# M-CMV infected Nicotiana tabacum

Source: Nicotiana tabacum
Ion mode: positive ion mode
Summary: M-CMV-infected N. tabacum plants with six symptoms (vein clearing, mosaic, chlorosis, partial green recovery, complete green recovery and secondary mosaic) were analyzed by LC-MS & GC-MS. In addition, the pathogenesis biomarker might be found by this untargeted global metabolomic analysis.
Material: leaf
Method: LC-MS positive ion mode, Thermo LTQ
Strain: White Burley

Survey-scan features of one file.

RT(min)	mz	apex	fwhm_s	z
0.63	594.7	4.5e4	1	-
0.63	780.6	4.4e4	2	-
0.63	426.8	4.4e4	2	-
0.63	630.6	4.3e4	2	1
0.63	510.8	4.2e4	2	1
0.63	634.7	4.0e4	2	-
0.63	716.1	3.7e4	2	-
0.63	528.9	3.7e4	2	-
0.63	678.5	3.7e4	3	-
0.63	378.8	3.6e4	2	-
0.63	550.7	3.4e4	4	-
0.63	754.6	3.3e4	4	-
0.63	680.6	3.1e4	2	-
0.63	696.7	3.0e4	2	-
0.63	585.3	3.0e4	4	-
0.63	718.6	3.0e4	2	1
0.63	586.4	2.9e4	1	-
0.63	762.5	2.8e4	2	-
0.63	846.4	2.8e4	1	-
0.63	295.0	2.7e4	3	-
0.63	864.6	2.6e4	2	-
0.63	528.2	2.4e4	2	-
0.63	882.4	2.4e4	2	-
0.63	922.7	2.0e4	2	1
0.63	848.4	1.9e4	1	-
0.63	948.1	1.7e4	2	-
0.63	746.7	1.7e4	3	-
0.63	770.6	1.6e4	3	-
0.63	962.7	1.6e4	7	-
0.63	932.4	1.3e4	3	-
0.63	748.7	1.3e4	3	-
0.63	829.6	1.2e4	2	-
0.63	632.7	4.5e4	3	1
0.63	716.8	4.3e4	3	-
0.63	616.6	4.2e4	1	-
0.63	800.7	4.1e4	2	-
0.63	618.7	3.6e4	2	1
0.63	752.6	3.2e4	2	-
0.63	952.4	3.0e4	1	-
0.63	786.6	2.9e4	3	1
0.63	189.2	2.6e4	1	-
0.63	784.5	2.5e4	3	-
0.63	870.4	2.5e4	3	1
0.63	753.7	2.4e4	2	-
0.63	790.5	2.2e4	3	-
0.63	788.6	2.1e4	4	-
0.63	706.7	1.9e4	3	-
0.63	884.5	1.8e4	2	-
0.63	994.5	1.6e4	2	-
0.63	108.9	1.6e4	2	-
0.63	925.6	1.5e4	1	-
0.63	793.9	1.5e4	3	-
0.63	872.7	1.4e4	3	-
0.63	852.6	1.4e4	2	-
0.63	939.6	1.4e4	1	-
0.63	867.6	1.3e4	2	-
0.63	774.6	1.3e4	3	-
0.63	825.6	1.3e4	2	-
0.63	997.3	1.3e4	3	-
0.63	836.7	1.3e4	2	-
0.63	957.3	1.2e4	2	-
0.64	283.0	6.3e4	3	-
0.64	177.2	5.9e4	1	-
0.64	114.9	5.2e4	1	-
0.64	522.7	5.1e4	1	-
0.64	450.7	5.0e4	1	-
0.64	211.0	4.1e4	7	-
0.64	536.7	3.5e4	2	-
0.64	768.6	2.9e4	1	-
0.64	692.7	2.8e4	3	-
0.64	575.8	2.5e4	1	-
0.64	620.6	2.4e4	6	-
0.64	114.0	2.2e4	2	-
0.64	285.0	2.2e4	1	-
0.64	913.1	1.9e4	3	-
0.64	914.5	1.9e4	5	1
0.64	538.9	1.9e4	3	-
0.64	830.6	1.9e4	2	-
0.64	826.4	1.8e4	2	-
0.64	902.6	1.8e4	3	-
0.64	636.8	1.7e4	1	-
0.64	991.5	1.7e4	3	-
0.64	978.3	1.7e4	2	1
0.64	271.1	1.7e4	2	-
0.64	988.3	1.7e4	2	1
0.64	751.8	1.6e4	4	-
0.64	990.5	1.6e4	4	-
0.64	160.1	1.6e4	2	-
0.64	577.7	1.6e4	4	-
0.64	858.7	1.5e4	4	-
0.64	618.0	1.5e4	4	-
0.64	917.2	1.5e4	3	-
0.64	945.2	1.5e4	2	-
0.64	742.8	1.5e4	3	-
0.64	623.8	1.4e4	1	-
0.64	603.6	1.4e4	4	-
0.64	890.5	1.3e4	2	-
0.64	490.0	1.3e4	3	-
0.64	773.9	1.3e4	2	-
0.64	673.5	1.2e4	3	-
0.65	173.0	3.2e4	7	-
0.65	221.1	2.8e4	2	-
0.65	342.2	2.8e4	2	-
0.65	156.1	1.7e4	1	-
0.65	304.2	4.5e4	3	-
0.65	266.9	2.8e4	2	-
0.65	266.1	1.4e4	2	-
0.67	320.1	2.9e4	2	-
0.67	381.8	1.6e4	3	-
0.67	290.2	6.9e4	2	-
0.67	334.9	6.8e4	2	1
0.67	201.2	5.4e4	4	-
0.67	334.1	5.2e4	3	-
0.67	283.9	5.0e4	2	-
0.67	391.0	2.5e4	6	-
0.67	86.0	2.4e4	2	-
0.67	306.1	2.1e4	4	-
0.68	152.2	5.8e4	3	-
0.68	338.2	5.5e4	2	-
0.68	265.2	4.2e4	2	-
0.68	141.1	1.5e4	5	-
0.69	193.1	5.6e4	3	-
0.69	220.0	5.5e4	4	-
0.69	300.0	3.8e4	3	-
0.69	391.3	3.6e4	4	-
0.69	223.1	3.2e4	2	-
0.69	390.3	3.0e4	4	-
0.69	258.2	2.3e4	3	-
0.69	246.2	2.2e4	2	-
0.69	221.1	2.2e4	4	-
0.69	384.3	1.7e4	3	-
0.69	380.0	1.2e4	4	-
0.69	331.4	5.3e4	2	-
0.69	343.1	5.3e4	3	1
0.69	166.1	4.9e4	2	-
0.69	366.5	4.4e4	2	-
0.69	85.0	4.2e4	3	-
0.69	153.2	4.0e4	3	-
0.69	177.1	4.0e4	3	-
0.69	97.0	3.5e4	3	-
0.69	114.1	3.1e4	2	-
0.69	392.1	3.1e4	2	1
0.69	384.9	2.7e4	2	1
0.69	212.2	2.7e4	3	-
0.69	314.1	2.3e4	3	1
0.69	214.1	2.2e4	4	-
0.69	289.2	1.9e4	3	-
0.69	348.3	1.8e4	3	-
0.69	241.1	1.4e4	3	-
0.69	364.0	1.3e4	1	-
0.70	342.2	5.7e4	2	-
0.70	377.3	1.9e4	3	-
0.70	159.1	1.7e4	7	-
0.71	127.1	5.5e4	4	-
0.71	309.2	4.7e4	2	-
0.71	140.1	1.4e4	4	-
0.71	377.8	1.3e4	3	-
0.71	256.2	2.8e4	3	-
0.71	143.2	2.6e4	14	-
0.71	298.1	2.6e4	2	-
0.71	222.1	2.3e4	6	-
0.71	249.1	1.5e4	8	-
0.72	179.2	6.6e4	3	-
0.72	100.0	4.2e4	3	-
0.72	129.1	4.1e4	2	-
0.72	310.2	2.9e4	2	1
0.73	161.1	4.7e4	2	-
0.73	246.3	3.1e4	2	-
0.73	284.1	1.5e4	2	-
0.73	357.4	5.6e4	2	-
0.73	110.1	4.5e4	3	-
0.73	151.1	3.7e4	11	-
0.73	376.3	1.8e4	2	-
0.73	716.1	1.6e4	2	1
0.73	247.2	1.5e4	3	-
0.74	111.0	4.1e4	4	1
0.74	125.0	3.1e4	4	-
0.74	296.1	2.2e4	2	-
0.74	252.1	2.0e4	2	-
0.74	91.9	1.9e4	26	-
0.74	346.1	1.2e4	3	-
0.75	789.9	2.7e4	2	1
0.75	790.1	2.5e4	3	1
0.75	234.1	2.2e4	2	-
0.75	340.1	2.0e4	3	-
0.75	532.2	1.6e4	2	1
0.76	370.2	5.8e4	2	1
0.76	849.1	5.2e4	3	-
0.76	124.1	5.1e4	4	-
0.76	688.1	3.9e4	2	1
0.76	107.0	2.9e4	4	-
0.76	384.9	2.1e4	4	1
0.76	394.1	1.9e4	3	-
0.76	506.1	1.8e4	3	1
0.76	833.0	1.3e4	2	1
0.76	526.0	4.4e4	2	1
0.76	439.3	2.2e4	4	1
0.76	525.3	2.0e4	3	-
0.76	235.3	2.0e4	2	-
0.76	385.1	1.4e4	3	1
0.76	492.2	1.4e4	4	-
0.77	687.4	4.3e4	2	-
0.77	254.5	2.1e4	2	-
0.77	332.1	1.2e4	4	-
0.78	372.2	3.2e4	3	-
0.78	342.1	1.5e4	2	-
0.78	277.3	3.5e4	4	-
0.78	115.1	2.5e4	20	-
0.79	522.2	3.7e4	4	1
0.79	224.2	3.4e4	6	-
0.79	309.9	1.6e4	2	-
0.80	401.8	5.4e4	2	-
0.80	215.1	2.6e4	5	-
0.80	240.1	2.5e4	2	-
0.80	302.1	1.9e4	4	-
0.80	258.2	1.5e4	8	-
0.80	316.2	1.3e4	3	-
0.80	401.2	2.7e4	4	-
0.80	250.0	1.6e4	6	-
0.81	324.8	2.2e4	2	-
0.82	474.6	6.2e4	3	-
0.82	589.8	3.8e4	2	1
0.82	476.0	1.5e4	2	1
0.82	704.9	1.4e4	2	-
0.82	816.9	3.5e4	2	1
0.82	701.2	2.3e4	1	-
0.82	931.9	2.2e4	2	-
0.82	218.1	1.7e4	4	-
0.82	365.3	1.5e4	2	-
0.82	589.4	1.2e4	3	-
0.82	864.2	1.2e4	2	-
0.83	244.2	1.8e4	4	-
0.83	269.2	1.6e4	3	-
0.85	138.0	4.1e4	2	-
0.86	277.3	5.2e4	3	-
0.86	182.1	5.1e4	4	-
0.86	190.1	4.8e4	2	-
0.86	206.2	4.1e4	2	-
0.86	264.3	3.2e4	2	-
0.86	684.1	1.9e4	3	-
0.86	177.1	4.2e4	2	-
0.86	296.0	1.8e4	3	-
0.86	445.1	1.7e4	4	-
0.86	324.0	1.3e4	3	-
0.86	158.1	1.3e4	18	-
0.87	472.6	5.2e4	3	1
0.87	267.2	3.4e4	2	1
0.87	456.9	1.7e4	4	-
0.87	320.1	1.6e4	4	-
0.87	325.2	1.6e4	5	-
0.88	166.2	3.1e4	9	-
0.88	236.0	2.1e4	2	-
0.88	166.9	6.0e4	3	-
0.88	101.1	3.8e4	28	-
0.89	436.8	3.2e4	4	-
0.89	472.2	2.6e4	3	-
0.89	441.0	1.8e4	5	1
0.90	340.1	5.9e4	3	-
0.90	123.1	2.7e4	15	-
0.90	285.7	2.4e4	3	-
0.90	288.0	2.1e4	2	-
0.90	610.1	1.4e4	3	-
0.90	291.2	1.3e4	3	-
0.90	458.9	1.2e4	3	-
0.91	610.3	1.2e4	3	-
0.91	271.1	3.1e4	2	-
0.92	208.9	3.3e4	3	-
0.92	331.2	2.4e4	2	-
0.92	270.0	1.7e4	3	-
0.92	522.1	1.5e4	2	1
0.93	414.0	2.3e4	3	1
0.93	247.3	1.8e4	5	-
0.93	132.1	5.3e4	2	-
0.93	217.1	4.5e4	3	-
0.93	284.2	2.4e4	3	-
0.93	241.3	1.2e4	4	-
0.94	212.0	3.0e4	2	-
0.94	218.1	2.5e4	2	-
0.94	303.5	2.3e4	4	-
0.94	341.2	1.7e4	2	-
0.94	295.3	1.6e4	9	-
0.94	266.1	1.6e4	5	-
0.95	246.3	5.1e4	2	-
0.95	292.0	2.9e4	2	-
0.95	88.0	2.6e4	9	-
0.96	191.1	2.1e4	2	-
0.96	300.2	1.9e4	3	-
0.96	208.1	1.8e4	4	-
0.96	234.1	1.6e4	11	-
0.96	316.1	1.3e4	4	-
0.96	178.0	1.3e4	10	-
0.97	235.0	4.3e4	2	-
0.97	395.8	3.8e4	3	-
0.97	487.1	2.9e4	2	1
0.98	233.1	1.5e4	4	-
0.98	274.2	1.3e4	2	-
0.99	219.1	5.5e4	4	-
1.00	174.1	5.1e4	3	-
1.00	346.1	4.4e4	2	1
1.01	217.2	3.6e4	2	-
1.02	298.1	1.4e4	2	-
1.02	86.0	2.0e4	3	-
1.02	295.2	1.6e4	6	-
1.03	302.2	1.4e4	2	-
1.04	189.1	2.0e4	2	-
1.04	253.0	1.3e4	4	-
1.06	192.1	3.3e4	3	-
1.06	238.1	2.2e4	4	-
1.06	194.1	1.6e4	6	-
1.08	338.1	3.7e4	3	-
1.08	448.0	3.6e4	2	-
1.08	358.0	1.5e4	2	-
1.08	447.3	1.4e4	3	-
1.08	468.2	1.4e4	2	-
1.08	436.1	1.2e4	2	1
1.09	243.1	2.6e4	3	-
1.09	284.2	1.8e4	2	-
1.09	316.2	1.6e4	3	-
1.10	296.9	6.4e4	4	1
1.10	221.9	5.3e4	3	-
1.10	427.0	4.1e4	2	1
1.10	296.0	3.9e4	6	-
1.10	317.2	1.2e4	2	-
1.11	263.2	1.4e4	2	-
1.11	415.0	1.2e4	2	-
1.12	449.1	2.4e4	3	1
1.12	513.1	1.8e4	2	-
1.12	610.3	1.7e4	3	1
1.12	657.1	1.4e4	3	-
1.12	392.0	1.3e4	2	-
1.13	225.8	5.4e4	2	-
1.13	431.0	4.1e4	2	1
1.13	402.9	4.1e4	3	1
1.13	661.8	3.9e4	2	-
1.13	175.1	3.3e4	3	-
1.13	510.0	3.2e4	2	-
1.13	303.1	2.2e4	3	-
1.13	607.4	2.2e4	3	-
1.13	107.1	2.1e4	3	-
1.13	609.5	2.1e4	1	-
1.13	511.0	1.8e4	2	-
1.13	663.8	1.3e4	2	-
1.13	169.1	3.3e4	3	-
1.13	402.6	3.1e4	3	1
1.14	142.2	3.9e4	2	-
1.14	302.0	2.3e4	3	-
1.15	220.2	1.6e4	3	-
1.15	177.1	1.5e4	2	-
1.15	261.2	1.2e4	2	-
1.15	215.2	6.4e4	3	-
1.15	114.2	5.8e4	2	-
1.15	356.0	5.7e4	1	-
1.15	229.3	4.7e4	2	-
1.15	231.1	3.5e4	2	-
1.15	344.3	2.8e4	2	-
1.15	160.1	2.7e4	2	-
1.15	197.3	1.8e4	3	-
1.15	214.2	1.4e4	2	-
1.16	441.2	4.2e4	4	-
1.16	340.6	3.2e4	2	-
1.16	247.1	2.0e4	5	-
1.16	321.4	1.9e4	2	-
1.17	638.2	3.5e4	1	-
1.17	342.8	1.8e4	2	-
1.17	395.4	1.7e4	3	1
1.17	589.0	6.8e4	2	1
1.17	201.0	2.0e4	2	-
1.17	591.5	2.0e4	3	-
1.18	123.1	2.2e4	3	-
1.19	278.4	2.7e4	3	-
1.20	80.2	2.4e4	2	-
1.20	202.9	2.3e4	3	-
1.20	227.1	1.8e4	5	-
1.21	81.0	1.4e4	5	-
1.22	515.5	6.5e4	2	-
1.22	341.3	2.9e4	2	-
1.22	359.9	1.6e4	3	-
1.22	364.0	1.6e4	4	-
1.22	440.8	5.0e4	6	-
1.22	322.8	3.0e4	1	-
1.22	88.0	2.5e4	12	-
1.23	195.1	6.1e4	3	-
1.23	440.4	3.3e4	6	-
1.23	589.2	2.6e4	2	-
1.24	326.9	2.4e4	3	-
1.24	110.8	5.4e4	5	-
1.26	224.1	2.7e4	6	-
1.26	144.1	4.2e4	2	-
1.26	235.1	1.9e4	9	-
1.26	215.1	1.6e4	4	-
1.26	441.6	1.6e4	4	-
1.26	522.1	1.4e4	3	1
1.27	172.1	3.0e4	4	-
1.27	315.4	2.7e4	2	-
1.27	193.1	1.8e4	7	-
1.27	82.2	1.7e4	2	-
1.28	110.2	3.6e4	5	-
1.28	159.1	6.0e4	29	-
1.28	439.2	2.7e4	2	-
1.28	400.1	1.5e4	4	1
